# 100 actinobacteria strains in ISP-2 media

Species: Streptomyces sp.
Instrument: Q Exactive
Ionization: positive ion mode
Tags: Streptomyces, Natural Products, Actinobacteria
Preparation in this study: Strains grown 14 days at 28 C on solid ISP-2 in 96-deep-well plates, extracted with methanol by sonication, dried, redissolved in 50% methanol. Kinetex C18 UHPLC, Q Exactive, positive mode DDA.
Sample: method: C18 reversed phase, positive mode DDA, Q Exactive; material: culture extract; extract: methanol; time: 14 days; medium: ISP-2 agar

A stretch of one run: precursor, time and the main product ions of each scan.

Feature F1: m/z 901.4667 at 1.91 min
Product m/z   Intensity
   129.1026         156
   199.1084          87
   204.1348         180
   225.1242          59
   227.1032         406
   230.1141         190
   239.1510         118
   240.1348         150
   244.1301          47
   257.1620          63
   284.1256          44
   300.1564          49
   310.1404         229
   314.1826          80
   315.1672         137
   328.1511         325
   332.1943          55
   341.1845          44
   345.1783          94
   358.2102          80
   412.1843          47
   433.2422         268
   438.1991         260
   456.2099         457
   566.2949          60
   567.2806          49
   584.3054         380
   585.3121          47
   641.3282         104
   642.3109          90
   659.3376        1000
   660.3412         196
   772.4233          65
   883.4560          43
   884.4398          45
   901.4650         813

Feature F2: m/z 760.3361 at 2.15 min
Product m/z   Intensity
   116.0707          41
   120.0811          42
   129.1025          70
   141.1026          42
   169.0975          76
   189.0873          53
   199.0719         103
   213.0877          99
   215.1397        1000
   216.1428          59
   227.0669         115
   229.1551          45
   230.1141          52
   231.0983         126
   244.1299          60
   248.1248          91
   284.1251          40
   286.1771         137
   300.1194          55
   302.0989          58
   302.1352          56
   310.1040          56
   318.1307          50
   328.1147         814
   328.1505          53
   329.1164          51
   346.1251         269
   429.1635          37
   439.1481          54
   456.2103          58
   457.1576         709
   458.1613          63
   474.2203         173
   475.1689         196
   528.1943          52
   546.2038          41

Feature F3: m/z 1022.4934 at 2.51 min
Product m/z   Intensity
   169.0978           5
   283.1411          23
   355.1628           7
   378.2166           6
   396.2257           9
   397.1831          16
   415.1949          18
   440.2256          15
   494.2614           5
   495.1848          16
   511.2552           6
   512.2112         130
   513.2155          10
   592.2386          11
   663.2775          11
   782.4174          18
   794.3473          24
   879.4327          33
   880.4329           5
   890.4077           9
   907.4291          36
   908.4323           7
   925.4397          55
   926.4421          12
   978.5000           5
  1004.4843           8
  1005.4706          11
  1022.4928        1000

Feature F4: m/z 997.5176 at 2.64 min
Product m/z   Intensity
   110.0715          32
   129.1025          33
   187.1080          35
   191.0816          58
   211.1444          36
   213.1238          27
   217.1187          42
   263.1398          28
   266.1253         174
   284.1609          53
   296.1616          28
   302.1501          30
   310.2131          27
   314.1720         358
   339.2042          40
   346.1519         151
   363.1792         214
   425.2762          29
   446.2151         110
   456.2006          35
   474.2110        1000
   475.2136          62
   476.2632          78
   524.3086          47
   543.2686          38
   571.2653         222
   634.3562          28
   656.3535         353
   657.3558          74
   667.3209          48
   684.2885          29
   684.3484         852
   685.3520         137
   713.3465          26
   980.4819          27
   997.5167         180

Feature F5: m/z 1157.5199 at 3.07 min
Product m/z   Intensity
   125.0711          47
   159.0922          42
   169.0975          32
   185.0927          38
   213.0877          35
   228.1347          48
   256.1450         138
   266.1144          40
   283.1406         127
   284.1247          57
   284.1397         271
   341.1618         135
   368.2296          70
   380.1573          46
   381.1414          64
   396.2255         130
   398.1680         264
   399.1709          31
   410.1826          48
   428.1943          99
   466.2307          50
   483.2570          58
   494.2253          80
   497.2152          61
   511.2525         286
   515.2251          70
   550.2271          38
   591.2787          37
   608.3036          33
   611.2583          45
   612.2433          36
   629.2687          65
   630.2534         184
   647.2803        1000
   648.2827         112
   760.3656          87

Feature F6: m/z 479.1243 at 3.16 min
Product m/z   Intensity
   144.0447        1000
   145.0480          47
   145.0610          24
   179.0489          50
   233.0596         132
   247.0542         137
   304.0757          98
   308.0916          35
   332.0707         450
   333.0739          41
   404.0921          96

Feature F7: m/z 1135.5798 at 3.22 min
Product m/z   Intensity
   126.1703          26
   150.8654          13
   229.1555          31
   263.8589          13
   265.8767          13
   283.1403          20
   327.2434          16
   359.8316          14
   413.0983          15
   415.1963          16
   440.2269          19
   512.2116         116
   536.2343          14
   592.2390          19
   663.2759          17
   720.8289          15
   865.4137          18
   886.5743          15
   890.4037          28
   971.2854          16
  1022.4969          44
  1135.5767        1000

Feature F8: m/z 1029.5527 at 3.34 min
Product m/z   Intensity
   129.1026         297
   157.0976         297
   173.0923          66
   185.0928          40
   199.1081          75
   213.1241          49
   243.1346          99
   264.1354          69
   282.1456         230
   284.1248          56
   286.1405         513
   300.1561         128
   302.1352         141
   327.1679          43
   353.1830         152
   371.1934         207
   371.2304          48
   383.1933          50
   413.1694          52
   433.2287          61
   438.2013          43
   438.2383          42
   464.2138          96
   472.2423          69
   482.2270          90
   500.2367         528
   501.2405          43
   595.3087          46
   613.3204         151
   631.3315        1000
   632.3338         127
   638.3152          63
   656.3247          72
   744.4169          72
   769.4095          38
   963.8600          42

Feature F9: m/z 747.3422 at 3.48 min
Product m/z   Intensity
   101.1076          26
   120.0811          22
   129.1025         182
   130.0865          41
   147.1133         132
   209.1289          26
   217.1343          28
   226.1555         286
   229.1553          63
   232.0645          24
   244.1662        1000
   245.1703          57
   329.1174          52
   357.1125         401
   358.1161          34
   476.1875          27
   488.2889          41
   504.1801          30
   619.3286          33
   747.3400         566

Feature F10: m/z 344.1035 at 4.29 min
Product m/z   Intensity
   313.0615        1000
   314.0649         120
   331.0721         418
   332.0755          55
   344.1038          27

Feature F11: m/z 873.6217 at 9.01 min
Product m/z   Intensity
   315.1576          42
   441.2984         880
   441.3295          35
   442.3020         113
   455.3141        1000
   455.3612          20
   456.3167         132
   482.3270          28
   496.3365          23
   772.1873          24

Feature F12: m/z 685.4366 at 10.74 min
Product m/z   Intensity
   123.0419         141
   132.9871          14
   137.0576          77
   158.9641          57
   172.9799          23
   177.0886          24
   181.0836          50
   193.0838          20
   195.0989          31
   197.0781          39
   207.0988          15
   209.0781          52
   211.0947          16
   221.1148          16
   223.0940          24
   226.9520         225
   235.1313          15
   237.1097          34
   240.9669          47
   245.7409          14
   251.1258          24
   253.1042          21
   253.1410          29
   255.1201          34
   267.1203          24
   277.0656          15
   277.1418          15
   293.1359          15
   295.1512          20
   310.1357          14
   311.1470          22
   318.8172          15
   325.1614          32
   536.2243          16
   608.3597          15
   685.4340        1000
